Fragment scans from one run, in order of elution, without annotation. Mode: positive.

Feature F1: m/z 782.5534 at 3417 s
95.0843|2
124.9982|3
146.9797|85
184.0706|100
185.0741|2
265.2488|3
441.2317|2
467.2463|4
577.5104|34
599.4919|42
723.4825|9
782.5568|2

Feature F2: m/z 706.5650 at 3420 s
136.0362|8
184.0731|100
266.2436|50
524.3591|6
552.7145|17
560.8311|18
583.6636|55
592.5416|11
608.8073|14
647.4113|13
688.5366|60

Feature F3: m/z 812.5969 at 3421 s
184.0705|24
265.2777|4
528.3011|3
618.8198|3
620.7759|8
630.7772|12
631.6442|24
632.6472|100
633.7214|5
634.7280|10
649.7297|13
650.7349|45
689.6445|4
714.8209|3
725.9203|3
753.5924|3
769.4910|2
794.7273|3

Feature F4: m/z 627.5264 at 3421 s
91.0531|27
93.0686|18
95.0843|44
97.0999|15
105.0685|24
107.0841|11
109.0997|26
117.0682|10
119.0839|33
121.0995|13
123.1151|13
131.0838|12
133.0992|23
147.1147|11
203.1763|22
341.3003|100
395.3095|10
627.5245|24

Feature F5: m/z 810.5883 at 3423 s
183.9648|11
264.2813|3
618.6607|6
630.6462|100
632.6468|10
648.6517|47
751.6749|6

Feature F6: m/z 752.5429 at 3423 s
91.0530|19
93.0687|21
95.0843|23
105.0684|15
107.0844|17
109.0997|15
119.0838|16
121.0993|14
133.0992|15
184.0704|21
360.2553|19
363.2843|100
364.2566|15
365.2587|19
387.2849|31
388.2874|63
389.2903|53
390.2721|15

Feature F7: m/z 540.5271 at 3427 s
284.2829|7
522.6397|100
523.5813|5

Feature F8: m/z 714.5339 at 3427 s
95.0844|6
97.1000|4
109.0998|4
121.0996|5
135.1150|5
149.1305|3
184.0706|2
251.2336|3
278.2801|3
280.2959|3
292.2958|6
311.2542|5
325.2695|100
337.2692|41
339.2846|52
376.2559|9
378.2714|7
390.2716|15

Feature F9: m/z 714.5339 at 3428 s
375.1611|15
378.2393|41
388.0648|9
590.5734|19
600.7126|21
625.6693|14
655.5016|100
656.7651|20
695.3669|20
696.6274|86
708.1320|55

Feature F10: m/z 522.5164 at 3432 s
95.0845|3
97.1001|1
109.0999|2
123.1154|1
184.0709|1
254.2814|1
256.2603|24
266.2807|10
280.2598|1
284.2911|15
504.5071|6
522.5170|100

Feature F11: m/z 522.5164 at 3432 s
184.1420|41
256.2513|5
257.1754|18
504.3810|100
505.3750|12
508.3003|5

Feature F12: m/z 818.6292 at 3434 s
184.0423|69
506.5307|8
564.2411|8
633.8188|17
695.8579|16
724.2802|15
759.5685|100
773.4823|4
774.7775|6
775.4927|13
799.4080|9
809.8362|29

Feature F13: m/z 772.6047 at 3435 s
184.0077|100
184.9600|24
186.0194|9
507.2184|2
587.5677|3
603.7044|3
629.6193|4
630.9045|3
631.5919|7
649.7096|5
713.5143|4
729.5522|26

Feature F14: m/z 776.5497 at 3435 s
91.0530|2
93.0688|3
95.0843|3
105.0685|2
107.0841|2
119.0840|2
124.9983|3
184.0705|100
185.0741|20
186.0746|7
292.2959|4
387.2840|22
390.2711|4

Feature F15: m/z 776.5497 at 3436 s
184.0644|12
185.1546|3
364.3988|4
387.3461|32
390.2971|100
413.2740|3
416.3795|2
418.4504|5
635.6073|2
652.6813|4
732.4838|2
733.7103|3
758.6815|17
759.5559|2

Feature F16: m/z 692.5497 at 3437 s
183.9933|100
309.3222|6
607.1630|2
674.8854|3
676.4083|4
692.5588|28

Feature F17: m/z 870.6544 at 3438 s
184.0874|100
309.2500|92
310.0935|19
439.2961|13
501.4163|15
505.4679|12
561.5443|15
584.5341|13
586.2938|11
687.7260|21
765.3309|13
800.7847|10
810.6312|22
811.6985|41
814.6221|14
824.6005|13
852.0262|14
852.8329|28

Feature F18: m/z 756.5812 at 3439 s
184.0601|65
185.0307|10
349.0743|4
490.4700|5
609.6790|5
611.5922|19
632.4702|9
633.5528|100
657.6145|6
658.6838|23
666.4617|8
695.6337|9
696.6013|69
697.3470|10
698.0518|9
733.1431|8
739.0433|12
744.9031|5

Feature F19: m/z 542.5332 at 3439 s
95.0843|3
109.1000|3
256.2601|7
257.2632|12
258.2671|5
266.2806|9
267.2839|16
268.2872|8
284.2909|14
285.2942|26
286.2975|14
302.3022|2
303.3049|5
304.3077|2
506.5123|7
522.5153|3
524.5231|100

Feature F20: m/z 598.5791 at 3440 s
319.3352|29
369.1761|31
441.3767|38
463.4277|20
514.3201|21
525.9456|17
543.0471|50
557.4972|19
581.2290|100

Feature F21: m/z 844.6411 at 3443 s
184.1600|16
222.0385|5
331.1741|4
456.4075|9
502.5120|4
505.4024|6
592.4047|6
603.5637|6
659.6487|36
660.6821|4
692.3645|4
757.6182|6
766.7522|7
784.7048|17
785.6505|100
796.6903|7
826.7939|25
827.7079|3

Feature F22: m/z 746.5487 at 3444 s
183.9656|32
184.9806|4
603.6135|10
604.6132|34
605.5563|100
606.2128|3

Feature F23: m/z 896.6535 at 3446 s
184.0796|64
306.0598|20
310.0297|19
464.5459|21
490.4526|37
504.2592|19
531.5015|26
587.7507|18
614.5962|16
711.7046|67
798.5834|22
809.6228|62
836.6016|100
837.7059|33
838.6071|28
840.6715|16
878.8427|17
879.8462|59

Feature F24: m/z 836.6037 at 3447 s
184.0583|100
508.2932|4
512.3352|4
513.3972|4
514.3296|5
532.5330|3
550.5221|4
644.6053|4
651.6157|4
653.5276|8
656.7294|15
658.7886|5
675.3613|4
713.5519|4
776.6415|4
777.6385|75
819.0096|8
825.4478|4

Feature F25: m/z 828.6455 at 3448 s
184.2051|32
402.2082|10
426.5252|35
488.3656|87
489.2757|31
490.1935|9
491.1672|33
516.1754|9
542.9113|9
566.2679|22
674.4604|32
705.6877|36
769.4855|47
787.4467|51
794.4771|25
804.0634|9
810.6290|100
821.4723|35

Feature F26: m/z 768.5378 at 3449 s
184.0073|100
500.4738|2
528.2331|2
563.7300|2
585.4973|3
625.7404|5
627.6348|49
644.4221|3
709.5419|44
712.5472|6
724.5234|2
725.5435|28
744.6752|3

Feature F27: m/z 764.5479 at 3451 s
91.0530|7
93.0686|5
95.0843|7
105.0684|5
107.0840|5
119.0839|7
121.0995|5
133.0992|6
184.0705|100
185.0741|23
186.0747|23
187.0785|5
280.2957|9
361.2683|14
378.2712|13
387.2839|60
404.2869|6
764.5553|6

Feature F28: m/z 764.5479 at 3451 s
184.0122|8
185.0824|3
361.3262|12
378.2637|100
387.2768|42
404.2820|61
579.6040|2
623.6430|8
666.6504|3
705.6064|7
746.6481|29

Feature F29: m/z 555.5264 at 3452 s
313.2618|4
471.7674|3
478.5331|4
485.7388|2
499.2495|22
500.1475|3
520.6900|4
537.4778|100
538.2177|4

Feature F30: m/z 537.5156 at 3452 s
95.0842|3
109.0998|3
281.2913|29
282.2749|100
283.2784|86
299.3014|42
300.3047|42

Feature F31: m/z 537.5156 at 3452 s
114.1093|7
123.1484|7
141.0698|9
142.1746|6
221.2412|7
239.2742|5
257.2554|11
263.1185|9
264.2303|26
281.3179|66
282.2617|100
283.1906|21
297.3636|26
299.3304|24
300.2624|15
438.9386|13
479.3542|5
524.2636|6

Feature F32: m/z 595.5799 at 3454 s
243.1232|22
264.1730|23
265.1532|29
283.2622|24
300.3671|57
313.3089|13
381.3861|32
429.3057|35
449.2732|27
491.0352|20
502.3310|23
551.7555|12
553.5524|16
576.4304|27
577.5770|76
578.7032|100

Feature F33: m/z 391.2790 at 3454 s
149.0213|100
167.0315|7
293.2994|19
391.2751|21

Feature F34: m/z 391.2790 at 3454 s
110.1404|3
135.1231|5
148.9646|11
162.1949|7
167.0268|4
202.0931|3
237.2938|2
265.1458|5
271.2588|4
279.2926|6
293.3586|100
373.4095|19

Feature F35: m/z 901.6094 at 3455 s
184.0708|1
264.2648|2
265.2684|1
739.5593|14
740.5619|1
901.6107|100

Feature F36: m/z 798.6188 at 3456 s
183.9924|100
184.9651|22
186.0008|9
591.6478|8
613.6737|3
615.6080|5
657.5732|3
675.6066|2
711.7325|2
739.4869|83
755.6150|19
780.7212|2
798.6278|9

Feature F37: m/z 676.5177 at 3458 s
419.4421|54
616.4590|58
657.7087|100
674.0849|22

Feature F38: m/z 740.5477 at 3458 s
95.0843|8
97.0636|5
97.1000|4
109.0997|6
121.0996|6
123.1152|3
135.1149|5
146.9797|100
184.0705|4
279.2644|34
337.2690|11
351.2843|4
363.2835|5
535.5006|27
557.4819|16
599.5399|4
681.4727|84
740.5568|22

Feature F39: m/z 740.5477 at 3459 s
456.3303|6
460.1977|6
483.4200|2
599.5944|3
616.8511|4
681.6647|100
682.5087|14
723.6328|3

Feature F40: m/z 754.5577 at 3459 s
95.0844|4
146.9797|36
164.0061|9
184.0706|19
266.2801|6
267.2836|4
364.2782|8
365.2609|8
366.2622|4
389.2995|33
390.3026|50
391.3055|35
549.5170|38
571.5050|15
591.5235|5
613.4903|5
695.4891|100
754.5578|22

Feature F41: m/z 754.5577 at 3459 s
364.2727|86
366.3296|9
389.3508|39
391.7937|4
459.5599|5
488.2914|7
612.6862|33
632.9003|9
655.6929|11
693.6847|3
694.7052|44
695.6199|100
710.5975|10
724.6926|27
728.1217|15
734.7942|6
735.6462|83
744.3250|6

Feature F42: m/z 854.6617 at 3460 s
184.0533|45
478.4350|76
539.6194|36
553.7146|52
563.2802|32
572.3386|49
611.9151|58
665.4950|85
669.6339|30
671.8120|63
751.6542|44
767.4154|38
795.7075|49
798.4363|50
806.6202|87
816.5576|61
836.5485|100
837.8706|94

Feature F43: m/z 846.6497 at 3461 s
184.0134|100
262.0837|4
463.3077|17
478.4308|8
537.9113|3
564.3127|7
582.1678|3
605.3621|8
661.3231|4
661.9656|4
663.5647|7
749.9258|7
758.6702|4
761.3378|6
771.6605|5
787.6068|39
828.8359|11
829.7792|4

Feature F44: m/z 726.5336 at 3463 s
363.3068|31
364.2747|100
390.2939|4
392.3084|5
585.5336|3
708.5497|18

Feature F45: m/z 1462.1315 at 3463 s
718.6434|89
719.4798|3
732.6533|13
744.6396|100
758.6596|17
901.7402|7
927.6919|8
1403.2711|5

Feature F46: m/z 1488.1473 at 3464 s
718.6238|11
744.6255|100
758.6907|14
768.6288|2
770.6471|18
784.7686|2
927.6653|8
1429.2687|5

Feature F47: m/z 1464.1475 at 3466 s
718.6199|52
719.6243|59
720.6163|77
732.5952|8
733.6504|8
734.6560|10
744.6140|100
745.6220|66
746.6279|21
758.6538|14
759.6268|9
901.6337|3
902.6376|5
903.7528|4
927.6405|11
928.7520|6
1404.1774|4
1405.2417|6

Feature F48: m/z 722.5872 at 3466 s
184.0269|100
185.0083|37
186.0849|13
380.4255|3
538.5497|3

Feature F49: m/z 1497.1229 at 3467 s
603.6432|33
604.6223|28
720.7046|57
721.7167|100
722.6182|63
735.6423|37
744.5511|32
745.6348|40
752.5523|33
753.6605|22
774.6777|45
775.7218|69
776.7257|80
777.6327|19
789.6852|21
790.7382|19
1124.2415|30
1137.1836|31

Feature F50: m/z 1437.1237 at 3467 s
718.6035|98
719.6046|51
720.5952|100
721.3621|3
732.6162|14
733.6337|8
734.7076|14
901.6790|11
902.7113|5
903.7445|5
1378.0553|2
1379.1523|5

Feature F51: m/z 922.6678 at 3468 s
490.4279|16
504.5985|13
631.5431|33
663.3628|19
740.7727|13
803.4025|20
828.0497|14
835.6635|20
838.5757|36
862.5033|100
863.5367|15
866.6501|13
893.2251|23
904.1359|18
904.8439|40
905.9548|27
910.1877|20
922.6725|66

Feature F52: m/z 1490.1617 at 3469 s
718.6507|4
719.6760|4
720.6703|10
744.6421|91
745.6489|100
746.6611|28
758.6702|13
759.6736|14
760.7267|4
770.6655|14
771.6587|6
927.7153|6
928.7197|8
929.6924|2
1430.2961|5
1431.2848|3

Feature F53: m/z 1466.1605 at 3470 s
718.6724|5
719.7114|8
720.6678|100
721.6646|93
722.6631|19
734.6693|11
735.6865|9
744.6422|57
745.6783|70
746.6734|33
747.6739|9
758.6617|10
759.6561|14
760.6753|5
904.7423|4
927.7407|7
928.7177|9
1406.3091|7

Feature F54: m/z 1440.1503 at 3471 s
718.6711|18
719.7023|27
720.6592|100
721.6299|37
722.6344|7
732.6497|4
733.7122|4
734.6641|15
735.6739|5
901.6968|2
902.7002|3
903.7076|7
904.7500|2
1380.1687|3
1381.1479|3

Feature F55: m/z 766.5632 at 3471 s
93.0687|6
95.0843|14
97.0636|7
97.0999|7
107.0841|5
109.0998|8
111.1154|2
120.9644|3
121.0995|8
123.1152|3
135.1150|7
146.9797|100
149.1303|3
164.0061|3
184.0706|39
279.2644|28
561.5151|3
707.4882|5

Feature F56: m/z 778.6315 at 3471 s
91.0530|11
93.0685|11
95.0842|12
119.0845|9
121.0997|8
184.0705|97
185.0744|31
186.0751|28
292.2961|13
294.3112|8
295.3162|12
385.2687|20
386.2719|39
387.2756|22
389.2996|100
390.2701|16
392.2849|9
393.2907|10

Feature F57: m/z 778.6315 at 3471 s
184.0341|4
185.0126|4
292.2503|4
385.3060|17
386.4158|22
387.3325|6
389.4124|26
390.2861|100
391.3164|5
392.3764|39
393.3578|44
394.3970|25
620.3994|3
637.6761|14
654.7212|3
719.5730|14
753.3109|3
760.7108|50

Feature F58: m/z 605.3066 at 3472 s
121.0997|4
159.0783|9
193.0385|9
213.1608|11
215.1400|28
223.0487|25
225.0642|4
241.0591|8
243.1711|11
271.2020|55
279.1107|100
297.1211|15
335.1728|43
343.0813|9
361.0919|6
493.1837|7
549.2454|4
605.3068|48

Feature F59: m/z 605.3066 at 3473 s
215.1142|4
223.0927|22
241.0481|28
265.3218|29
267.3313|13
271.3083|6
279.0810|100
297.1689|42
321.3485|5
335.2920|48
343.1831|14
353.1975|20
361.0867|5
399.2578|15
437.1678|15
493.2490|68
549.2952|81
549.9136|4

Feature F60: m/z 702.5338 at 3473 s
95.0843|4
97.0999|2
109.0997|3
121.0995|3
135.1149|3
265.2487|3
266.2804|7
313.2693|22
339.2844|100
364.2561|16
390.2715|4

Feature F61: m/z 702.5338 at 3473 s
164.8482|3
313.2862|9
339.2310|18
364.3193|100
390.3029|24
392.3807|5
659.3726|4
684.5265|37

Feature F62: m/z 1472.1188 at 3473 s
627.6743|7
719.7213|7
720.6691|28
721.7235|17
723.7038|9
725.6818|7
736.7980|9
746.7251|11
748.7373|14
750.8186|11
764.9646|9
768.6704|8
770.7424|19
933.9407|10
1111.1334|62
1112.1185|100
1113.1122|19
1412.4694|11

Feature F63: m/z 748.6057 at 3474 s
184.0071|100
184.9689|20
186.0750|8
509.3733|2
705.5941|6
748.6167|2

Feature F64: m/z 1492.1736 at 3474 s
718.6716|9
720.6803|21
721.6658|23
722.6565|8
744.6826|37
745.6987|50
746.6879|100
747.6641|69
748.6581|20
759.7083|9
760.7003|15
761.6845|8
770.6613|17
771.6571|20
772.6777|10
774.7509|12
929.7516|7
1433.2090|7

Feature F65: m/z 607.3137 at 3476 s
223.0489|11
224.0520|9
241.0590|5
242.0631|5
279.1108|40
280.1141|53
281.1164|29
297.1212|7
298.1246|10
299.1264|6
336.1763|7
337.1789|5
343.0813|5
344.0850|6
362.0949|5
495.1907|8
551.2539|5
607.3132|100

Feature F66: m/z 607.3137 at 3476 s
241.0587|17
242.0442|15
271.3020|17
272.2294|18
273.2148|15
279.0895|40
280.0972|56
281.1161|30
297.1458|16
298.0923|19
299.1352|12
335.2092|32
336.1839|58
337.1765|49
494.2373|24
495.2563|53
550.3376|28
551.3203|100

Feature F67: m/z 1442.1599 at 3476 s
720.6474|86
721.6664|100
722.6582|25
734.6705|13
735.7000|16
736.6790|4
903.6698|7
904.7079|9
905.7214|3
1382.1859|4
1383.2233|3

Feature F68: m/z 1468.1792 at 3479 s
720.6650|73
721.6463|100
722.6451|34
723.6053|6
734.6766|11
735.6547|15
745.6441|7
746.6930|80
747.6689|97
748.6410|33
760.6624|13
761.7633|14
762.7454|6
904.6476|9
929.6067|6
930.7604|11
1408.1849|7
1409.2324|7

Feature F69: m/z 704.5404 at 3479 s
95.0844|6
97.1001|4
109.0996|5
121.0995|5
135.1149|5
149.1301|4
184.0705|46
266.2805|9
267.2834|11
313.2698|4
314.2729|7
315.2754|4
339.2844|60
340.2876|100
341.2909|67
364.2560|8
365.2593|15
366.2629|8

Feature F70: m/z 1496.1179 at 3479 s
720.6495|68
721.6346|74
722.7413|20
734.7091|13
735.6389|15
746.7033|40
747.6577|79
748.6862|100
749.6930|39
761.6281|18
762.7350|18
774.7169|49
775.7317|72
776.6719|16
1123.6940|25
1124.7388|15
1136.2743|30
1436.2433|13

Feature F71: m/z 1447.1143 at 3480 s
340.1838|7
604.6199|18
606.7277|8
684.6132|16
728.7894|11
730.4712|19
744.7197|46
746.3866|100
747.5527|21
748.4714|8
771.6791|14
927.9719|20
928.6090|14
930.0616|8
944.0151|14
969.9918|7
1029.8876|9
1431.3121|9

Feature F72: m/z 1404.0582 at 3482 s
339.2507|11
364.2584|28
462.3565|3
561.5595|11
684.7168|6
702.5991|100
924.9103|26
950.8818|2

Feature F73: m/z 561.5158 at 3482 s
93.0686|20
95.0843|52
97.0636|24
97.0999|22
107.0841|21
109.0998|36
111.0790|4
111.1153|9
121.0995|46
123.1152|12
135.1148|30
137.1308|6
149.1302|13
163.1456|4
247.2362|4
279.2644|100
543.5034|8
561.5155|18

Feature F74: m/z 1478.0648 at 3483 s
392.3777|13
718.5940|48
719.7589|15
720.6487|100
721.6310|30
732.7330|53
733.5228|18
734.6749|39
744.6689|28
745.6826|26
746.6808|68
747.6891|26
758.6566|90
759.6372|27
760.6177|59
761.6112|23
776.6016|35
777.6665|35

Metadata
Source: Homo sapiens
Mass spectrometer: LTQ Orbitrap Velos
Sample: material: cultured lung cells, lipid extract; method: lipidomics LC-MS/MS, positive mode, C18 column, LTQ Orbitrap Velos; strain: Calu-3; time: 48 h; extract: MPLEx chloroform/methanol, organic phase (lipids); treatment: pandemic H1N1 influenza virus (Cal04)
Study: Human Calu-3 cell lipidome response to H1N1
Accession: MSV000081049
